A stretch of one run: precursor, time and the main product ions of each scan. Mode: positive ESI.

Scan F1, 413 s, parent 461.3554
mz	Relative intensity
95.0831	5.5
109.0986	5.5
123.1147	3.8
149.0936	100.0
150.0977	11.4
151.0720	4.1
165.0884	48.1
166.0910	5.2
175.1068	6.8
189.1243	29.9

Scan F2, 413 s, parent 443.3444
mz	Relative intensity
109.0994	6.0
123.0389	7.8
123.0781	7.1
137.0931	5.7
149.0936	24.4
165.0882	100.0
166.0915	9.9
175.1092	4.9
189.1240	13.5
205.1170	5.1

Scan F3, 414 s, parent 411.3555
mz	Relative intensity
123.0777	9.1
149.0933	100.0
150.0970	12.2
165.0898	6.8
174.1004	6.3
175.1086	16.6
189.1241	56.3
190.1281	10.9
203.1403	10.3
209.0752	8.4

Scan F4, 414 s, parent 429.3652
mz	Relative intensity
123.0794	8.4
137.0943	6.7
149.0935	100.0
150.0969	9.7
165.0877	14.2
175.1090	12.0
189.1232	43.3
190.1266	7.8
203.1391	11.9
237.1050	6.2

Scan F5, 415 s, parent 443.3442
mz	Relative intensity
121.0975	4.3
123.0400	5.9
123.0785	4.1
137.0949	9.2
149.0937	32.3
150.0974	4.0
165.0881	100.0
166.0916	9.7
175.1080	6.6
189.1245	12.7

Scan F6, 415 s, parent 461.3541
mz	Relative intensity
121.0983	6.5
123.1140	6.9
137.0555	6.8
149.0933	100.0
150.0976	7.8
165.0884	85.7
166.0906	11.1
175.1093	11.3
189.1247	44.3
203.1406	7.8

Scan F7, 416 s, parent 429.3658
mz	Relative intensity
121.1011	5.3
123.0399	5.7
123.0773	7.2
149.0939	100.0
150.0965	16.6
165.0883	8.4
175.1070	11.7
189.1243	42.9
203.1399	7.9
427.2328	5.0

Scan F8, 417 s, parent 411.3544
mz	Relative intensity
149.0939	100.0
150.0975	14.4
161.0922	7.0
174.1007	11.9
175.1085	39.7
188.1181	7.5
189.1243	97.0
190.1273	15.9
203.1403	11.5
411.3543	10.9

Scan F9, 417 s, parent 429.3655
mz	Relative intensity
121.0991	3.2
123.0790	2.6
149.0935	100.0
150.0968	10.3
165.0887	2.7
174.1019	3.3
175.1086	6.5
189.1242	37.5
190.1281	6.2
203.1391	7.3

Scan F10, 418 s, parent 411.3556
mz	Relative intensity
123.0771	5.4
147.1139	5.0
149.0936	96.2
150.0972	12.5
174.1012	10.2
175.1090	34.7
189.1242	100.0
190.1300	13.7
203.1409	10.7
411.3558	8.9

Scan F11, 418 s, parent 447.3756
mz	Relative intensity
121.0993	4.2
123.1132	3.8
149.0938	100.0
150.0973	14.2
165.0880	16.9
166.0919	7.6
175.1082	10.8
189.1245	68.6
190.1266	9.3
203.1391	12.0

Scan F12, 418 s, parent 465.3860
mz	Relative intensity
121.0983	3.5
149.0937	100.0
150.0973	12.3
165.0884	17.0
166.0919	8.9
175.1089	11.3
189.1243	68.8
190.1263	11.9
203.1403	9.6
411.3549	5.6

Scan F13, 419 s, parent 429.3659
mz	Relative intensity
95.0848	4.5
121.0991	5.4
149.0936	100.0
150.0971	13.6
165.0874	3.8
174.1017	4.3
175.1096	11.0
189.1243	56.0
190.1285	7.4
203.1400	8.5

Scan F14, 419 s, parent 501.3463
mz	Relative intensity
123.0390	8.0
151.0732	7.5
165.0915	5.8
181.0797	8.9
223.0903	5.4
255.1131	5.9
337.2603	5.6
499.3336	8.7
499.3681	12.4
501.3470	100.0

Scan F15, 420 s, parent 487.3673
mz	Relative intensity
123.0396	11.8
151.0725	9.4
165.0879	12.8
195.0957	6.4
209.0756	18.4
255.1158	6.7
267.1120	6.6
484.3671	11.8
485.3174	10.6
487.3682	100.0

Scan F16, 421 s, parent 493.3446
mz	Relative intensity
109.0987	9.7
137.0937	6.6
149.0933	6.4
165.0887	100.0
166.0928	8.7
177.0873	11.8
184.0707	22.1
203.1026	18.9
205.1175	14.7
439.3128	17.0

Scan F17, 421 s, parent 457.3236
mz	Relative intensity
107.0834	10.5
123.0403	15.2
123.0796	13.8
137.0937	9.7
149.0939	20.0
165.0883	100.0
179.0664	11.5
181.0800	12.6
205.1174	14.5
237.1061	9.9

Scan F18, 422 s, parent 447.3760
mz	Relative intensity
121.1001	2.7
149.0938	100.0
150.0977	10.1
151.0727	3.4
165.0881	6.0
166.0920	3.3
175.1087	6.1
189.1238	24.4
190.1276	3.3
203.1400	3.4

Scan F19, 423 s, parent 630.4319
mz	Relative intensity
89.0578	51.5
103.0366	100.0
123.0394	54.5
133.0833	64.8
177.1095	51.6
179.1021	34.4
181.0805	45.5
197.0743	46.0
253.1002	33.6
329.1523	35.3

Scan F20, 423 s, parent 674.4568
mz	Relative intensity
89.0582	52.7
103.0377	100.0
123.0396	69.6
133.0846	77.4
177.1104	50.1
181.0787	45.9
197.0777	55.3
237.1037	39.8
329.1501	46.0
341.1541	41.4

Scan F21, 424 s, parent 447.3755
mz	Relative intensity
121.0998	4.5
123.0785	7.8
149.0937	100.0
150.0961	14.7
165.0877	8.5
166.0908	4.6
175.1084	9.8
189.1246	44.8
190.1298	7.2
203.1385	8.5

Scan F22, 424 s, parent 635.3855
mz	Relative intensity
123.0787	8.1
133.0837	8.7
137.0554	7.8
165.0869	7.6
197.0753	9.8
209.0754	7.4
329.1513	6.6
510.2801	8.9
511.2851	7.1
635.3844	100.0

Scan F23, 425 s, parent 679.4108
mz	Relative intensity
123.0401	10.2
123.0775	10.4
133.0847	11.0
165.0865	6.9
177.1102	11.6
181.0800	8.9
209.0743	12.7
251.1216	8.1
323.1416	7.0
679.4144	100.0

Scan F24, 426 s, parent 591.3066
mz	Relative intensity
180.0988	35.3
181.1029	4.0
299.1357	8.9
300.1368	2.4
301.1506	100.0
302.1538	19.1
303.1641	13.9
304.1709	3.1
466.2265	12.4
467.2296	3.3

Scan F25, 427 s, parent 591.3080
mz	Relative intensity
180.0991	36.2
181.1017	3.9
273.1542	2.2
299.1357	7.2
301.1503	100.0
302.1535	18.0
303.1654	14.0
304.1684	3.3
466.2283	18.2
467.2287	6.1

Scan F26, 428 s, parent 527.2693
mz	Relative intensity
123.0411	11.5
123.0791	13.9
137.0549	17.1
142.9364	100.0
165.0880	13.9
177.0872	12.3
179.1024	10.1
197.0782	13.5
209.0755	14.5
267.1165	15.8

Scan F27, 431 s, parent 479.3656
mz	Relative intensity
109.0996	6.3
149.0931	8.0
165.0881	100.0
166.0913	11.7
177.0877	9.5
191.1030	9.2
203.1028	10.7
205.1192	20.2
231.1343	9.5
425.3349	7.2

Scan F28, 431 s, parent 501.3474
mz	Relative intensity
123.0405	5.0
123.0811	3.1
137.0546	4.0
181.0798	3.5
183.0587	3.3
197.0770	3.0
237.1061	4.9
499.3361	6.4
499.3634	6.8
501.3480	100.0

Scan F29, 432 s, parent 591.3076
mz	Relative intensity
124.0738	2.9
180.0991	38.6
181.1024	4.4
299.1343	3.7
301.1501	100.0
302.1533	19.6
303.1645	15.8
304.1678	3.2
466.2264	11.7
467.2276	2.9

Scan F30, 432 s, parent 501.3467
mz	Relative intensity
123.0400	11.7
123.0788	9.4
137.0564	6.6
179.0635	7.3
181.0818	10.5
197.0800	5.3
237.1080	7.2
499.3304	9.4
499.3673	16.7
501.3477	100.0

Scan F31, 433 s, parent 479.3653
mz	Relative intensity
95.0843	9.8
139.0736	7.5
149.0930	12.2
165.0886	100.0
166.0906	10.9
177.0867	7.8
203.1032	11.3
205.1194	13.8
231.1345	10.1
425.3349	9.4

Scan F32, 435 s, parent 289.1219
mz	Relative intensity
83.0488	8.0
97.0620	13.4
107.0850	8.5
109.0980	7.0
121.1007	9.8
123.0787	13.6
139.0055	7.2
149.0949	9.4
275.1251	9.8
289.1203	100.0

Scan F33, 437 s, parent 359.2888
mz	Relative intensity
81.0684	32.6
93.0689	33.7
95.0844	57.1
107.0836	56.1
109.0994	50.0
121.0995	61.7
135.1144	100.0
149.1304	72.4
163.1458	41.9
359.2879	27.7

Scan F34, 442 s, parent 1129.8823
mz	Relative intensity
149.1303	3.0
195.1352	3.1
249.1812	2.9
263.1967	2.8
323.2687	4.7
341.2788	14.3
342.2820	3.5
359.2891	100.0
360.2924	26.7
361.2957	3.4

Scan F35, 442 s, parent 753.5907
mz	Relative intensity
135.1148	7.6
149.1301	11.3
163.1455	9.5
195.1351	10.4
249.1811	8.1
263.1967	7.9
323.2684	11.9
341.2788	16.9
359.2890	100.0
360.2924	29.2

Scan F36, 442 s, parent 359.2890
mz	Relative intensity
95.0843	51.0
107.0838	57.1
109.0993	51.1
121.0993	73.4
135.1146	100.0
147.1140	29.8
149.1300	86.1
163.1454	49.4
195.1351	28.6
359.2884	42.0

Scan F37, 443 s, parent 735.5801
mz	Relative intensity
135.1144	10.5
149.1301	18.4
163.1463	10.7
195.1345	10.8
249.1802	10.7
263.1969	9.8
323.2685	19.8
341.2788	18.8
359.2889	100.0
360.2920	28.3

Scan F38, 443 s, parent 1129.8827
mz	Relative intensity
149.1302	3.2
195.1353	3.4
249.1814	3.1
263.1969	3.1
323.2686	5.0
341.2791	14.5
342.2827	3.6
359.2895	100.0
360.2926	25.9
361.2952	3.6

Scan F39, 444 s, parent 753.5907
mz	Relative intensity
135.1150	8.1
149.1302	12.8
163.1459	10.5
195.1352	11.3
249.1814	9.0
263.1965	8.1
323.2692	11.9
341.2794	18.1
359.2894	100.0
360.2927	28.5

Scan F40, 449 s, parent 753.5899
mz	Relative intensity
135.1148	8.6
181.1201	6.9
339.2630	28.4
340.2648	10.5
357.2739	100.0
358.2772	38.1
359.2875	29.5
360.2912	7.0
375.2837	21.6
376.2897	7.2

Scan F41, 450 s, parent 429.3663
mz	Relative intensity
121.1003	2.9
149.0940	100.0
150.0973	12.9
151.0729	2.1

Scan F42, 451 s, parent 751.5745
mz	Relative intensity
135.1144	7.8
161.1303	6.2
321.2533	5.4
339.2635	28.9
340.2663	7.5
357.2734	100.0
358.2771	26.1
359.2885	19.7
360.2905	7.2
375.2840	14.8

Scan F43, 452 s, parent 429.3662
mz	Relative intensity
121.0986	2.8
123.0780	2.8
149.0938	100.0
150.0971	11.9
151.0732	18.9
175.1096	4.2
177.0878	2.5
189.1226	2.7
191.1037	7.8
219.1350	2.2

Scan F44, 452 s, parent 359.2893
mz	Relative intensity
93.0685	29.2
95.0832	52.3
107.0840	38.0
109.0990	35.3
121.0991	67.8
123.0791	30.1
133.0996	28.8
135.1148	100.0
149.1310	43.7
163.1462	31.9

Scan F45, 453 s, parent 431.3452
mz	Relative intensity
149.0938	81.1
151.0732	100.0
152.0771	10.0
165.0887	9.9
175.1100	8.9
177.0889	11.6
191.1039	42.0
205.1190	13.3
219.1351	8.5
429.3136	27.4

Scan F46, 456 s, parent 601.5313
mz	Relative intensity
135.1147	19.1
139.1092	16.5
149.1300	19.4
153.1248	19.5
163.1461	18.6
247.2388	65.6
265.2487	100.0
266.2518	22.7
283.2594	84.7
284.2620	18.3

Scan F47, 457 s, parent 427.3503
mz	Relative intensity
123.0401	3.7
137.0945	7.7
149.0934	17.0
151.0750	4.7
165.0879	100.0
166.0908	8.6
191.1032	4.7
205.1198	16.9
339.2148	3.8
427.3499	4.2

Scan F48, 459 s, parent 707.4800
mz	Relative intensity
123.0385	2.2
133.0845	1.1
181.0810	1.5
197.0751	1.0
209.0740	1.1
223.0906	1.0
329.1518	1.5
689.4399	1.4
705.3426	1.0
707.4800	100.0

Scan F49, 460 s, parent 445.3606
mz	Relative intensity
137.0947	4.4
149.0930	8.5
165.0883	100.0
166.0919	10.8
205.1203	2.3
443.3275	34.4

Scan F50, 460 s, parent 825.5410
mz	Relative intensity
123.0394	1.2
123.0772	0.6
133.0848	0.9
137.0556	0.5
195.0928	0.7
197.0753	0.6
209.0734	0.7
237.1083	0.6
311.1395	0.6
825.5416	100.0

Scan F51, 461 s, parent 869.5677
mz	Relative intensity
123.0390	2.7
123.0783	1.1
133.0838	2.1
181.0814	1.7
195.0972	1.2
197.0747	1.2
237.1066	1.1
267.1169	1.3
499.3324	5.0
869.5684	100.0

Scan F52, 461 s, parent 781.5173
mz	Relative intensity
89.0571	0.6
123.0396	1.0
123.0790	0.6
133.0829	1.0
165.0886	0.8
197.0755	0.7
209.0729	0.7
395.2500	0.8
403.1864	0.6
781.5171	100.0

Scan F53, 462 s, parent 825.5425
mz	Relative intensity
99.0425	1.4
123.0409	3.4
123.0798	2.1
137.0559	2.2
193.0798	1.4
209.0774	1.5
211.0905	1.5
295.1473	1.3
443.2202	1.3
825.5424	100.0

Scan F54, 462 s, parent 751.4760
mz	Relative intensity
255.1181	0.5
357.2718	1.4
693.4678	1.4
694.4675	0.5
695.4634	0.6
731.4868	0.5
751.4724	100.0

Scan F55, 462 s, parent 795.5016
mz	Relative intensity
123.0404	1.9
133.0837	1.3
137.0550	1.5
181.0800	1.3
209.0755	1.0
223.0915	1.3
237.1064	1.1
329.1538	1.1
737.4913	1.8
795.5025	100.0

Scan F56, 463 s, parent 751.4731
mz	Relative intensity
123.0400	1.0
123.0781	1.3
165.0874	1.4
181.0791	1.1
289.1530	1.0
357.2744	6.2
358.2775	1.1
693.4730	1.9
695.4753	1.1
751.4762	100.0

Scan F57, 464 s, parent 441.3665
mz	Relative intensity
95.0844	23.5
121.0994	21.4
133.0993	22.3
149.1302	22.4
161.1304	25.0
163.1456	30.4
165.0884	100.0
203.1762	32.4
215.1764	22.1
229.1916	22.3

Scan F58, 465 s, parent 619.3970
mz	Relative intensity
321.2355	100.0
322.2384	16.9
331.9497	13.6
393.9658	14.7
455.9827	16.9
475.9875	15.8
477.9806	29.7
539.9978	78.0
558.0058	20.1
561.3911	23.0

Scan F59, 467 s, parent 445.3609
mz	Relative intensity
137.0938	3.8
165.0887	100.0
166.0919	10.8
205.1191	2.3
443.3281	30.4

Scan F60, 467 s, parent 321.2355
mz	Relative intensity
95.0837	11.3
123.0781	27.1
137.0947	20.6
165.0893	100.0
166.0929	9.5
193.0805	11.8
235.1283	8.6
265.1031	10.6
319.1747	10.2
321.2340	32.6

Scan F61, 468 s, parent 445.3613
mz	Relative intensity
137.0939	3.9
165.0886	100.0
166.0921	10.9
443.3277	15.4

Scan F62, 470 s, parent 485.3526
mz	Relative intensity
123.0389	5.0
123.0784	7.2
179.0644	5.6
181.0801	8.3
209.0769	8.3
211.0928	4.2
223.0907	6.6
237.1080	4.7
283.1112	5.0
485.3528	100.0

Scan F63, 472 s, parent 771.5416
mz	Relative intensity
123.0388	14.3
133.0847	10.4
181.0817	10.1
197.0749	8.8
209.0753	12.9
237.1082	8.1
309.1255	8.5
397.1785	8.1
397.2667	100.0
398.2696	23.5

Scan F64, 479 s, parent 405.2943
mz	Relative intensity
95.0845	2.2
123.0788	7.0
151.0733	100.0
152.0769	10.7
177.0880	4.0
191.1041	13.0
205.1199	3.9

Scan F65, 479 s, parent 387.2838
mz	Relative intensity
123.0401	23.7
123.0796	28.7
151.0732	55.3
175.1115	15.8
177.0897	39.4
183.0591	19.0
191.1050	100.0
192.1091	15.6
205.1211	25.5
255.1161	22.6

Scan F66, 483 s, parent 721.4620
mz	Relative intensity
123.0417	5.0
123.0793	4.4
137.0569	10.4
181.0798	5.6
195.0971	5.5
197.0758	6.4
209.0750	6.7
255.1176	6.5
329.1538	4.2
721.4606	100.0

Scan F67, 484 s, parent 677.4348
mz	Relative intensity
123.0403	6.7
133.0840	5.5
195.0963	6.1
197.0755	7.8
209.0761	10.5
237.1070	7.0
271.1169	5.5
329.1516	7.0
675.3110	5.7
677.4359	100.0

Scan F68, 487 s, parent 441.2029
mz	Relative intensity
109.0999	19.4
123.0415	50.3
123.0774	19.1
165.0887	100.0
181.0805	32.5
197.0754	17.5
209.0748	25.4
223.0921	20.3
237.1073	17.7
255.1179	20.6

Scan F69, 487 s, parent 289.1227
mz	Relative intensity
91.0549	6.2
101.0596	7.1
109.0645	7.7
121.1035	8.5
123.0775	10.1
135.0797	14.4
139.0049	14.1
163.1079	5.5
195.1066	5.3
289.1219	100.0

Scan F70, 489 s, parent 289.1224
mz	Relative intensity
95.0827	5.6
109.0631	10.4
113.0600	8.9
121.1007	10.5
123.0786	13.8
137.0936	5.0
151.1083	6.6
169.0844	13.7
287.1078	9.3
289.1223	100.0

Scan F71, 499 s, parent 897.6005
mz	Relative intensity
123.0395	2.1
123.0798	2.4
137.0564	2.7
179.1043	1.9
195.0978	2.7
197.0781	2.2
223.0933	2.6
255.1182	2.2
459.2131	1.7
897.6003	100.0

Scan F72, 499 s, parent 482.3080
mz	Relative intensity
123.0407	29.3
123.0787	24.7
179.0670	25.4
181.0801	26.3
209.0763	29.8
223.0901	24.7
235.1311	20.4
237.1049	36.9
267.1172	19.6
482.3068	100.0

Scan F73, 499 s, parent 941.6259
mz	Relative intensity
99.0423	5.5
123.0395	5.8
123.0786	5.2
137.0565	6.8
197.0755	6.2
209.0782	5.3
211.0923	7.0
311.1440	5.6
939.6138	7.2
941.6270	100.0

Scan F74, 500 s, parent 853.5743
mz	Relative intensity
97.0632	1.6
123.0392	1.7
137.0557	1.6
195.0965	1.8
197.0766	1.9
209.0761	2.2
295.1458	1.4
329.1538	1.4
851.4218	1.7
853.5745	100.0

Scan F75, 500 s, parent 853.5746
mz	Relative intensity
123.0414	1.8
137.0566	1.4
181.0810	2.1
193.0807	1.3
197.0767	1.9
209.0753	1.6
211.0915	1.4
237.1060	1.3
415.1877	1.7
853.5755	100.0

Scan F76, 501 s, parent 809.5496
mz	Relative intensity
123.0402	2.0
123.0771	1.3
197.0767	1.5
209.0764	1.2
237.1056	1.5
251.1221	1.2
255.1163	1.5
397.1791	1.4
807.4010	1.4
809.5494	100.0

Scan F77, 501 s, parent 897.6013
mz	Relative intensity
113.0577	7.4
123.0398	14.5
137.0547	6.9
183.0619	8.1
197.0764	7.3
209.0774	9.0
211.0929	8.1
223.0905	6.9
269.1336	6.8
897.5998	100.0

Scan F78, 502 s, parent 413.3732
mz	Relative intensity
121.1001	3.7
149.0943	100.0
150.0977	11.2
174.1022	5.2
175.1090	8.9
189.1253	51.6
190.1288	7.3
203.1404	5.5
413.3747	2.5

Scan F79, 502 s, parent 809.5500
mz	Relative intensity
123.0404	2.4
123.0787	2.9
137.0568	2.6
181.0826	1.9
197.0750	2.6
209.0756	2.3
211.0916	2.3
223.0898	1.9
237.1056	3.5
809.5495	100.0

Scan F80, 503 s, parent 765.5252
mz	Relative intensity
123.0402	3.6
123.0782	1.9
137.0551	1.5
181.0809	2.5
197.0746	1.8
237.1068	1.8
255.1211	1.3
295.1483	1.6
381.1850	1.3
765.5233	100.0

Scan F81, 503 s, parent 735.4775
mz	Relative intensity
123.0398	4.3
123.0805	2.8
181.0816	3.6
193.0809	4.1
195.0973	3.2
197.0746	3.9
255.1196	4.1
329.1578	2.9
399.1987	2.8
735.4772	100.0

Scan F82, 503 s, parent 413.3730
mz	Relative intensity
121.0992	3.5
149.0942	100.0
150.0980	9.6
174.1024	6.4
175.1097	10.7
189.1252	51.8
190.1290	7.1
203.1412	4.8
413.3716	2.5

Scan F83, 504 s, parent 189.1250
mz	Relative intensity
105.0694	14.0
131.0835	13.2
141.0674	8.6
144.0541	11.8
156.0932	9.9
159.0779	100.0
160.0880	11.7
174.1006	89.8
175.1049	15.3
189.1256	21.0

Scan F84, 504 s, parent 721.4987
mz	Relative intensity
123.0403	3.1
123.0791	2.6
137.0547	2.7
181.0817	3.2
197.0755	3.0
209.0778	3.0
237.1051	2.2
255.1154	3.0
329.1548	2.8
721.4989	100.0

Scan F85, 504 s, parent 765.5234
mz	Relative intensity
123.0394	9.3
123.0787	7.7
137.0567	5.9
195.0961	6.3
197.0751	6.5
209.0761	6.5
311.1443	7.9
369.1817	6.1
763.4064	8.3
765.5257	100.0

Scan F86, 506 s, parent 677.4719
mz	Relative intensity
123.0406	13.0
133.0836	6.7
137.0555	6.2
181.0818	7.1
197.0760	10.8
209.0757	7.2
223.0925	4.7
329.1522	5.6
341.1527	6.0
677.4737	100.0

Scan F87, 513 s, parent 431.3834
mz	Relative intensity
97.0628	13.6
109.0628	5.7
113.0587	5.5
123.0416	11.1
123.0790	7.9
137.0584	11.1
149.0943	100.0
150.0972	16.4
189.1261	22.9
209.0782	7.7

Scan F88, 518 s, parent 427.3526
mz	Relative intensity
123.0404	12.7
137.0938	12.1
149.0945	42.1
151.0741	10.0
165.0892	100.0
166.0927	11.0
177.0904	13.9
191.1049	9.6
203.1053	9.3
205.1194	15.7

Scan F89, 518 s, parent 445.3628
mz	Relative intensity
123.0396	12.3
123.0793	15.9
137.0565	13.3
149.0947	17.7
165.0892	100.0
177.0884	15.0
191.1059	20.4
197.0762	14.9
205.1194	17.4
255.1198	9.7

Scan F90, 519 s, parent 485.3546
mz	Relative intensity
123.0393	10.1
123.0799	6.4
137.0949	6.4
165.0506	5.4
179.1035	6.7
181.0817	5.4
197.0756	5.0
209.0753	5.6
237.1062	7.4
485.3550	100.0

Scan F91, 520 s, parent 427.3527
mz	Relative intensity
123.0404	7.9
137.0949	6.8
149.0950	15.9
163.1098	10.1
165.0893	100.0
166.0930	10.2
177.0892	12.9
191.1046	10.7
205.1214	15.2
219.1335	6.9

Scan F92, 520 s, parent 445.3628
mz	Relative intensity
95.0849	10.9
123.0400	12.0
137.0947	11.7
149.0943	16.9
165.0897	100.0
166.0925	16.0
177.0900	11.9
191.1059	17.5
197.0779	11.6
205.1199	16.4

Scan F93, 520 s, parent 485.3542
mz	Relative intensity
123.0401	15.1
137.0568	8.5
179.1047	8.3
181.0807	13.5
195.0954	7.1
197.0762	11.3
209.0777	11.1
237.1094	8.2
283.1135	8.1
485.3555	100.0

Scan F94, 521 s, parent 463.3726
mz	Relative intensity
149.0947	10.2
163.1098	9.9
165.0893	100.0
166.0917	14.4
177.0894	10.2
191.1041	12.3
203.1043	11.3
205.1202	18.8
219.1360	7.6
427.3543	12.9

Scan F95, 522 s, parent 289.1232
mz	Relative intensity
95.0846	15.3
107.0857	8.1
109.0676	14.6
121.0990	6.6
123.0777	6.8
133.0998	10.4
136.0853	6.1
149.0931	7.9
169.0853	6.2
289.1216	100.0

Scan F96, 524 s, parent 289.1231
mz	Relative intensity
95.0871	7.2
101.0615	8.1
109.0628	8.4
109.0984	5.5
113.0590	10.2
121.0999	14.1
123.0796	10.2
137.0944	8.2
191.1050	6.8
289.1213	100.0

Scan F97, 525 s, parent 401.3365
mz	Relative intensity
109.0628	4.8
123.0411	4.4
137.0581	100.0
138.0621	8.8
149.0935	4.4
163.0728	14.6
177.0887	32.9
178.0905	4.2
191.1039	14.8
197.0770	4.2

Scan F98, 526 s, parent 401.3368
mz	Relative intensity
109.0633	5.5
121.0627	4.0
123.0418	3.8
137.0583	100.0
138.0615	7.8
151.0729	4.2
163.0740	15.0
177.0894	33.9
191.1046	10.6
197.0766	5.1

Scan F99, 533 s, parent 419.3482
mz	Relative intensity
121.0630	8.4
123.0784	13.0
137.0583	100.0
138.0602	8.9
163.0734	35.1
177.0894	81.8
178.0925	10.7
181.0804	11.0
191.1035	36.1
192.1091	9.9

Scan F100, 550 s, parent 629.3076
mz	Relative intensity
123.0413	100.0
137.0546	44.5
181.0813	63.6
195.0984	37.8
197.0767	76.9
209.0771	61.4
253.1043	38.0
255.1201	49.5
325.1609	38.7
329.1555	60.4

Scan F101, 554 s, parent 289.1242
mz	Relative intensity
85.0650	6.6
97.0648	8.6
109.0632	7.8
109.1001	8.3
111.0813	6.4
121.1000	12.5
123.0785	20.2
155.0662	6.7
287.1072	6.5
289.1221	100.0

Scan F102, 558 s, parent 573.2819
mz	Relative intensity
123.0404	84.0
123.0794	42.7
137.0565	50.5
181.0816	61.9
195.0975	59.2
197.0772	55.4
209.0774	51.0
255.1171	54.6
325.1588	35.0
329.1534	100.0

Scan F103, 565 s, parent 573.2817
mz	Relative intensity
123.0399	95.6
137.0552	59.6
181.0805	64.8
195.0972	44.2
197.0771	71.6
209.0767	39.8
237.1094	47.5
255.1174	44.1
267.1179	46.9
329.1562	100.0

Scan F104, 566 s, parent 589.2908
mz	Relative intensity
123.0410	9.1
137.0570	9.0
181.0836	6.7
209.0747	5.9
237.1084	5.7
255.1182	10.7
301.1523	100.0
302.1564	21.4
329.1544	10.9
587.4601	7.2

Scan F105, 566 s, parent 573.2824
mz	Relative intensity
123.0409	100.0
137.0569	37.2
181.0813	49.2
193.0805	41.6
195.0971	41.0
197.0769	63.7
255.1180	41.8
313.1592	31.9
329.1552	73.2
573.2824	32.8

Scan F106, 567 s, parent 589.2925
mz	Relative intensity
123.0413	12.7
137.0566	6.1
181.0816	11.3
197.0775	9.0
209.0766	6.3
255.1189	8.1
301.1528	100.0
302.1557	19.8
329.1524	12.6
587.4586	7.0

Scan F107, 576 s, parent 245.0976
mz	Relative intensity
107.0589	6.6
119.0836	6.6
123.0808	15.9
124.0866	100.0
125.0548	6.0
125.0808	7.6
148.0852	26.5
165.1095	6.9
245.0970	36.7

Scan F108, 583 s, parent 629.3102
mz	Relative intensity
123.0422	100.0
137.0564	53.6
181.0824	62.4
195.0980	75.0
197.0777	66.3
209.0770	51.3
237.1104	48.0
267.1171	45.6
329.1543	97.0
341.1559	44.2

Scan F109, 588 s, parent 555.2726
mz	Relative intensity
123.0406	100.0
137.0578	41.2
181.0823	61.7
195.0969	48.9
209.0787	50.5
223.0917	56.8
235.1282	42.9
237.1069	69.5
295.1496	54.7
552.6332	91.5

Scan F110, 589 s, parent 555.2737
mz	Relative intensity
123.0409	100.0
137.0566	48.1
181.0817	45.5
195.0970	34.4
197.0767	39.1
209.0766	33.4
223.0933	32.9
237.1076	41.8
295.1512	32.0
552.6343	64.6

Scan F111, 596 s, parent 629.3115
mz	Relative intensity
123.0408	97.6
137.0559	48.0
181.0833	52.0
197.0770	62.4
209.0786	51.5
255.1181	61.5
323.1436	50.0
329.1560	100.0
341.1558	49.1
629.3099	38.6

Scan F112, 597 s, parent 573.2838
mz	Relative intensity
123.0403	100.0
137.0564	43.8
181.0835	57.8
195.0977	65.7
197.0770	45.7
237.1089	44.0
255.1174	59.2
295.1488	41.6
329.1577	98.3
571.4639	65.4

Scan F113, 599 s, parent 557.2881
mz	Relative intensity
123.0409	100.0
123.0799	44.4
137.0569	54.4
181.0834	97.5
195.0979	53.8
197.0776	54.4
209.0783	66.9
237.1099	52.9
255.1195	65.2
295.1482	61.5

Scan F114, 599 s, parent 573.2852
mz	Relative intensity
123.0412	100.0
123.0795	54.3
137.0564	65.2
181.0819	69.5
195.0990	58.2
197.0768	62.3
237.1092	52.2
255.1211	43.9
329.1537	83.0
571.4642	64.2

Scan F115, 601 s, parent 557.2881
mz	Relative intensity
123.0407	100.0
137.0556	53.0
181.0830	58.1
193.0827	36.2
197.0775	45.5
209.0758	34.8
237.1099	48.8
309.1660	35.4
311.1450	49.4
313.1600	42.6

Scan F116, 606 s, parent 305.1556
mz	Relative intensity
97.0650	6.1
107.0848	3.7
111.0441	3.5
123.0804	8.1
169.0832	4.7
219.1337	3.8
247.0936	6.8
249.1102	6.3
303.1407	17.6
305.1546	100.0

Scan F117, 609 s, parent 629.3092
mz	Relative intensity
123.0402	77.9
137.0576	48.5
181.0833	54.0
195.0987	48.0
197.0778	58.8
209.0771	76.3
255.1198	57.1
311.1450	49.1
329.1546	100.0
341.1548	51.4

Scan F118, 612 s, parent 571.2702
mz	Relative intensity
123.0409	100.0
123.0789	45.5
137.0562	69.0
181.0832	67.1
193.0835	51.4
195.0973	47.6
197.0765	56.1
209.0775	58.5
237.1078	59.7
255.1187	61.2

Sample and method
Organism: Homo sapiens
Mass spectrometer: maXis
Study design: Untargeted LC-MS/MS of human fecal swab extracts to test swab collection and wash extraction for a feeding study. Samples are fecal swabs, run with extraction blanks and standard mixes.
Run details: material: feces (swab extract); method: C18 RP-UHPLC, positive ESI, Bruker maXis Impact HD; extract: 90% ethanol, resuspended in 50% methanol
Title: feeding study
